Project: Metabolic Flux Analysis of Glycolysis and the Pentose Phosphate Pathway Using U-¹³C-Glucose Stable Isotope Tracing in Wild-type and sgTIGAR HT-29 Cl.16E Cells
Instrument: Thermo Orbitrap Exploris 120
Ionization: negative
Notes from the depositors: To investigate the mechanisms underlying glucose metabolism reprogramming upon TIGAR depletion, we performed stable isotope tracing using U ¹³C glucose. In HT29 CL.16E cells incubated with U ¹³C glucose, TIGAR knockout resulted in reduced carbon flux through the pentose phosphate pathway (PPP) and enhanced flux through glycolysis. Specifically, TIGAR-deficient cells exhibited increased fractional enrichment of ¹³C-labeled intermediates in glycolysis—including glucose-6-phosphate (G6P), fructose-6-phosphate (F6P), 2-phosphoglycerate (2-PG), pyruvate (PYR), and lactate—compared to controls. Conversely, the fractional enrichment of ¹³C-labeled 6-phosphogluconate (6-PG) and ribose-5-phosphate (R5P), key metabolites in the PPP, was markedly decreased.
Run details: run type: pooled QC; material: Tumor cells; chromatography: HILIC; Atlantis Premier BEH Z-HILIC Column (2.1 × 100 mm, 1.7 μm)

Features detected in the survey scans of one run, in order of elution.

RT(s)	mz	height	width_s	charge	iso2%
212	134.897	1.9e5	4	-	-
212	126.031	5.5e5	11	-	-
212	695.333	4.1e5	2	-	-
212	980.679	1.9e5	5	-	-
213	162.839	1.7e6	4	-	-
213	318.980	8.9e5	11	1	-
213	136.893	2.2e5	3	-	-
213	82.954	1.8e5	10	-	-
213	131.045	1.8e5	6	-	-
213	131.035	1.2e6	6	-	-
213	105.019	4.2e5	7	-	-
213	113.989	2.1e5	7	-	-
213	173.082	4.4e5	8	-	-
213	838.505	2.5e5	6	2	-
213	154.947	2.3e5	2	-	-
213	168.990	1.8e6	2	1	-
213	102.020	1.3e6	2	-	-
213	84.045	4.7e5	5	-	-
213	837.341	2.1e5	2	1	-
214	198.954	5.9e5	5	-	-
214	142.973	4.1e5	10	-	-
214	215.040	2.2e5	3	-	-
214	135.031	5.4e5	2	-	-
214	70.946	3.4e5	11	-	-
214	945.010	2.4e5	6	-	-
214	212.979	2.4e5	7	-	-
214	114.056	1.5e6	4	-	-
214	258.921	2.4e5	5	-	-
214	215.026	2.1e5	2	-	-
215	160.842	1.7e6	3	-	-
215	142.051	8.9e5	4	-	-
215	80.965	7.3e5	4	-	-
215	145.051	5.0e5	3	-	-
215	176.859	2.2e5	3	-	-
215	70.030	2.1e5	6	-	-
215	217.083	2.0e5	3	-	-
215	275.935	2.0e5	4	-	-
215	98.025	1.4e6	3	-	-
215	104.035	1.2e6	2	-	-
215	84.045	8.7e5	2	-	-
215	180.860	6.9e5	2	-	-
215	84.991	6.1e5	13	-	-
215	78.959	5.7e5	8	-	-
215	100.040	4.0e5	9	-	-
215	158.939	6.5e5	5	-	-
215	72.046	5.5e5	3	-	-
215	215.039	2.4e5	2	-	-
215	179.857	2.3e5	4	-	-
215	158.911	2.8e5	8	-	-
215	334.095	2.5e5	3	-	-
215	293.176	2.1e5	6	-	-
216	155.911	1.3e6	1	-	-
216	276.932	7.6e5	3	-	-
216	293.010	3.1e5	3	-	-
216	312.908	2.4e5	2	-	-
216	284.029	2.2e5	3	-	-
216	872.675	2.1e5	1	-	-
216	282.033	1.2e6	4	-	-
216	96.970	7.0e5	7	-	-
216	223.009	3.1e5	4	-	-
216	88.004	3.1e5	7	-	-
216	164.838	1.2e6	3	-	-
216	318.010	8.6e5	4	-	-
216	265.019	7.8e5	5	-	-
216	114.920	5.4e5	9	-	-
216	130.051	3.1e5	11	-	-
216	360.011	2.8e5	2	-	-
216	215.026	2.5e5	3	-	-
216	290.073	1.0e6	3	1	40
216	96.922	9.8e5	5	-	-
216	441.142	6.1e5	2	1	-
216	182.862	4.4e5	6	-	-
216	179.860	3.9e5	6	-	-
216	158.909	3.8e5	3	-	-
216	507.056	3.6e5	2	-	-
216	277.074	3.5e5	2	-	-
216	144.870	3.3e5	5	-	-
216	339.056	2.8e5	2	-	-
216	176.859	2.6e5	2	-	-
216	228.804	1.9e5	3	-	-
216	147.045	1.8e5	2	-	-
217	157.908	1.3e6	4	-	-
217	361.007	9.9e5	2	-	-
217	471.079	7.3e5	2	1	-
217	470.083	3.8e5	2	-	-
217	159.905	3.5e5	4	-	-
217	191.020	2.1e5	8	-	-
217	155.911	1.7e6	3	-	-
217	156.912	1.1e6	6	-	-
217	178.859	6.2e5	5	-	-
217	146.867	3.4e5	7	-	-
217	263.058	2.9e5	3	-	-
217	116.918	2.6e5	7	-	-
217	180.856	2.4e5	3	-	-
217	111.020	2.1e5	3	-	-
217	504.630	2.0e5	2	-	-
217	158.847	1.9e5	8	-	-
217	112.923	1.7e6	6	-	-
217	168.832	1.4e6	3	1	19
217	130.087	1.3e6	6	-	-
217	278.981	1.0e6	2	-	-
217	226.083	8.4e5	2	1	-
217	180.860	8.3e5	2	-	-
217	164.072	8.2e5	10	-	-
217	150.887	7.0e5	3	-	-
217	152.884	6.3e5	3	-	-
217	174.861	6.1e5	5	-	-
217	201.124	4.8e5	2	-	-
217	212.839	4.7e5	2	-	-
217	219.845	4.5e5	2	-	-
217	255.822	3.9e5	1	-	-
217	221.842	3.5e5	1	-	-
217	257.819	3.4e5	2	-	-
217	182.857	3.1e5	4	-	-
217	516.609	2.7e5	2	-	-
217	574.568	2.3e5	2	-	-
217	202.803	2.1e5	2	-	-
217	210.932	1.9e5	1	-	-
218	268.801	1.7e6	2	-	-
218	270.798	1.4e6	2	-	-
218	141.017	1.3e6	2	-	-
218	116.929	1.2e6	5	-	-
218	275.054	1.2e6	4	1	27
218	266.804	1.1e6	2	-	-
218	114.921	7.2e5	9	-	-
218	323.107	7.1e5	2	1	-
218	342.913	6.7e5	2	-	-
218	177.860	6.3e5	6	-	-
218	88.040	6.2e5	12	-	-
218	208.845	5.5e5	3	-	-
218	336.914	5.4e5	2	-	-
218	340.912	4.6e5	2	-	-
218	281.249	4.6e5	9	-	-
218	234.802	4.5e5	2	-	-
218	339.913	4.4e5	2	-	-
218	272.795	4.2e5	2	-	-
218	338.912	3.9e5	2	-	-
218	200.806	3.7e5	2	-	-
218	342.083	3.7e5	2	-	-
218	518.607	3.3e5	2	-	-
218	244.094	3.3e5	2	-	-
218	215.027	3.3e5	4	-	-
218	149.045	3.0e5	2	-	-
218	154.881	2.9e5	3	-	-
218	326.760	2.9e5	3	-	-
218	344.915	2.7e5	2	-	-
218	578.562	2.6e5	2	-	-
218	520.603	2.6e5	2	-	-
218	176.859	2.6e5	2	-	-
218	458.651	2.4e5	2	-	-
218	460.648	2.4e5	2	-	-
218	446.671	2.2e5	2	-	-
218	344.909	2.1e5	1	-	-
218	229.135	2.1e5	2	-	-
218	810.397	2.1e5	2	-	-
218	502.633	2.1e5	2	-	-
218	238.801	2.1e5	2	-	-
218	830.365	1.8e5	1	-	-
218	238.796	1.8e5	2	-	-
218	116.072	1.0e6	6	-	-
218	203.067	9.1e5	2	-	-
218	71.014	8.5e5	4	-	-
218	210.842	8.0e5	3	-	-
218	159.041	6.9e5	1	-	-
218	239.077	6.0e5	5	-	-
218	274.105	4.9e5	2	-	-
218	236.799	4.5e5	2	-	-
218	205.052	4.3e5	5	-	-
218	173.057	4.0e5	2	-	-
218	172.830	3.7e5	2	-	-
218	282.778	3.6e5	3	-	-
218	576.565	3.4e5	2	-	-
218	594.536	3.1e5	2	-	-
218	198.809	2.9e5	2	-	-
218	230.801	2.8e5	3	-	-
218	234.799	2.8e5	3	-	-
218	232.802	2.7e5	2	-	-
218	592.539	2.7e5	2	-	-
218	534.580	2.6e5	2	-	-
218	596.533	2.6e5	2	-	-
218	233.800	2.5e5	2	-	-
218	826.371	2.4e5	1	-	-
218	231.803	2.4e5	3	-	-
218	580.559	2.2e5	1	-	-
218	328.757	2.1e5	2	-	-
218	133.014	2.1e5	4	-	-
218	828.368	2.0e5	2	-	-
218	325.077	1.9e5	1	-	-
218	256.236	1.9e5	9	-	-
218	235.800	1.8e5	2	-	-
218	199.805	1.5e6	4	-	-
218	132.900	1.4e6	4	-	-
218	153.869	1.3e6	3	1	60
218	179.056	1.1e6	6	-	-
218	104.035	1.1e6	2	-	-
218	84.045	9.6e5	2	-	-
218	170.833	7.1e5	2	-	-
218	283.264	6.3e5	10	1	-
218	72.046	5.7e5	2	-	-
218	201.071	3.2e5	11	-	-
218	844.341	2.7e5	1	-	-
218	532.583	2.7e5	2	-	-
218	858.319	2.6e5	1	-	-
218	219.034	2.6e5	5	-	-
218	842.344	2.5e5	1	-	-
218	154.869	2.3e5	3	-	-
218	126.905	2.1e5	2	-	-
218	726.428	2.1e5	1	-	-
218	476.622	2.0e5	2	-	-
218	590.542	2.0e5	2	-	-
218	334.095	2.0e5	2	-	-
218	288.769	2.0e5	2	-	-
218	536.577	1.9e5	2	-	-
218	478.619	1.8e5	2	-	-
218	286.772	4.8e5	2	-	-
218	134.047	4.5e5	15	-	-
218	138.890	2.4e5	4	-	-
218	608.513	2.4e5	1	-	-
218	860.316	2.2e5	1	-	-
218	610.510	2.1e5	2	-	-
218	149.047	1.8e5	2	-	-
218	552.552	1.8e5	2	-	-
219	119.947	9.9e5	2	-	-
219	253.093	6.5e5	4	-	-
219	284.775	6.4e5	2	-	-
219	144.866	3.1e5	3	-	-
219	190.859	2.3e5	2	-	-
219	626.484	2.0e5	2	-	-
219	492.596	1.9e5	1	-	-
219	624.487	1.9e5	1	-	-
219	146.863	1.8e5	3	-	-
219	490.598	1.8e5	1	-	-
219	182.930	1.5e6	3	1	49
219	209.949	1.0e6	2	1	12
219	201.802	3.5e5	3	-	-
219	300.749	2.8e5	2	-	-
219	302.746	2.8e5	2	-	-
219	224.819	2.6e5	2	-	-
219	226.816	2.5e5	3	-	-
219	298.752	2.1e5	2	-	-
219	255.233	1.2e6	12	-	-
219	108.902	7.0e5	2	-	-
219	156.991	5.2e5	1	-	-
219	204.004	4.6e5	1	-	-
219	121.944	3.1e5	2	-	-
219	316.723	1.9e5	1	-	-
219	231.023	8.9e5	1	-	-
219	146.966	4.5e5	2	-	-
219	242.790	2.0e5	1	-	-
219	315.081	2.0e5	1	-	-
220	101.024	7.0e5	5	-	-
220	110.899	4.5e5	2	-	-
220	209.155	2.8e5	15	-	-
220	135.921	2.1e5	2	-	-
220	118.970	2.0e5	4	-	-
220	148.007	1.9e5	1	-	-
220	116.072	8.7e5	2	1	-
220	116.972	5.6e5	2	-	-
220	132.946	5.1e5	1	-	-
220	135.031	2.8e5	1	-	-
220	307.084	1.5e6	1	1	-
220	383.065	1.5e6	1	-	-
220	75.009	9.8e5	12	-	-
220	293.049	3.4e5	1	-	-
220	306.088	3.3e5	1	-	-
220	160.062	2.8e5	2	-	-
220	83.025	2.3e5	3	-	-
220	401.076	2.0e5	2	-	-
220	323.044	2.0e5	1	-	-
220	118.051	1.1e6	2	1	-
220	85.004	6.5e5	12	-	-
220	277.074	4.2e5	1	-	-
220	269.088	3.4e5	1	-	-
220	359.119	2.1e5	3	-	-
220	247.063	1.9e5	1	-	-
221	263.059	4.1e5	3	1	-
221	295.151	2.4e5	1	-	-
221	177.040	2.1e5	2	-	-
221	74.025	8.6e5	3	-	-
221	135.031	2.6e5	4	-	-
221	312.927	2.0e5	4	-	-
221	118.993	1.5e6	4	-	-
221	143.035	7.8e5	4	-	-
221	73.030	7.5e5	3	-	-
222	87.009	6.0e5	2	-	-
222	95.014	4.4e5	4	-	-
222	99.009	2.0e5	5	-	-
222	125.024	2.1e5	6	-	-
222	161.046	1.0e6	4	-	-
222	90.028	4.7e5	10	-	-
222	83.014	3.4e5	5	-	-
223	119.035	1.7e6	4	-	-
223	116.072	7.9e5	15	-	-
223	87.009	5.2e5	3	-	-
223	101.024	1.8e6	4	-	-
224	622.831	7.9e5	8	1	-
224	818.785	4.7e5	9	-	-
224	1014.739	2.2e5	6	-	-
224	428.875	7.6e5	9	-	-
224	820.783	4.9e5	8	-	-
224	722.806	4.5e5	9	-	-
224	526.852	4.8e5	8	1	-
224	916.762	3.3e5	8	1	109
224	352.929	2.2e5	2	-	-
224	822.782	2.1e5	6	-	-
224	1016.737	2.0e5	5	-	-
225	426.877	1.1e6	9	-	-
225	330.898	9.4e5	8	-	-
225	134.943	7.9e5	9	-	-
225	624.829	6.1e5	8	-	-
225	201.071	3.4e5	9	-	-
225	352.934	2.0e5	1	-	-
225	943.808	3.6e5	6	-	-
225	352.931	2.4e5	3	-	-
225	232.921	2.2e5	5	-	-
225	430.873	2.0e5	8	-	-
225	230.923	4.5e5	9	-	-
225	187.001	2.2e5	6	-	-
226	156.987	5.6e5	5	-	-
226	626.827	2.0e5	2	-	-
226	152.996	1.7e6	3	-	-
226	250.973	2.8e5	2	-	-
226	740.858	2.0e5	2	-	-
226	239.997	1.9e5	6	-	-
226	130.087	8.3e5	11	-	-
227	544.904	2.3e5	3	-	-
227	114.056	9.9e5	6	-	-
227	337.974	3.8e5	12	-	-
228	729.882	2.7e5	8	-	-
228	396.979	2.4e5	7	-	-
228	588.834	1.0e6	10	1	-
228	845.831	5.7e5	7	-	-
228	981.744	3.3e5	6	-	-
228	606.863	2.8e5	6	-	-
228	788.785	2.6e5	6	-	-
228	690.808	2.2e5	5	-	-
228	651.876	2.2e5	7	-	-
228	749.853	1.9e5	6	-	-
228	827.859	1.8e5	2	-	-
228	534.884	1.8e5	4	-	-
228	688.809	8.3e5	10	-	-
228	454.918	8.3e5	7	-	-
228	524.854	7.5e5	9	1	-
228	720.808	6.8e5	8	-	-
228	212.023	3.4e5	2	-	-
228	338.929	3.1e5	9	-	-
228	687.814	2.7e5	8	-	-
228	312.932	2.1e5	6	-	-
228	926.831	2.1e5	9	-	-
228	750.848	2.0e5	3	-	-
229	112.986	1.3e6	2	-	-
229	1038.783	9.5e5	4	1	53
229	846.826	8.2e5	7	1	-
229	534.923	5.5e5	11	-	-
229	142.975	4.3e5	8	-	-
229	82.762	4.3e5	7	-	-
229	883.768	3.0e5	6	-	-
229	436.906	2.6e5	4	-	-
229	632.860	1.8e5	8	-	-
229	552.894	1.0e6	7	1	-
229	203.087	9.6e5	9	-	-
229	884.763	9.2e5	8	1	31
229	980.742	9.1e5	7	-	-
229	408.911	8.1e5	8	-	-
229	71.875	7.9e5	7	-	-
229	436.946	6.7e5	11	-	-
229	604.865	6.2e5	9	1	-
229	944.803	5.0e5	4	1	-
229	924.833	4.1e5	8	-	-
229	435.951	3.6e5	11	-	-
229	72.098	3.4e5	7	-	-
229	245.984	3.3e5	4	-	-
229	139.976	2.7e5	8	-	-
229	984.739	2.5e5	6	-	-
229	724.804	2.0e5	5	-	-
229	686.811	1.6e6	9	-	-
229	650.872	1.3e6	7	-	-
229	728.879	1.2e6	9	-	-
229	748.849	9.9e5	4	-	-
229	786.786	9.5e5	9	-	-
229	982.740	7.7e5	8	-	-
229	152.996	7.6e5	1	-	-
229	826.856	7.6e5	9	-	-
229	632.900	7.5e5	10	1	-
229	356.941	7.4e5	8	-	-
229	730.877	6.6e5	9	1	21
229	590.832	4.6e5	9	-	-
229	785.791	3.6e5	4	-	-
229	441.938	2.1e5	2	-	-
229	93.648	2.1e5	7	-	-
229	355.919	1.9e5	8	-	-
229	860.719	1.9e5	9	-	-
229	202.079	1.8e6	9	1	-
229	506.888	7.7e5	8	1	32
229	148.007	7.0e5	6	-	-
229	828.854	3.8e5	9	1	-
229	490.857	2.4e5	12	-	-
229	1042.781	2.1e5	3	-	-
230	784.788	1.5e6	9	-	-
230	882.765	1.2e6	9	-	-
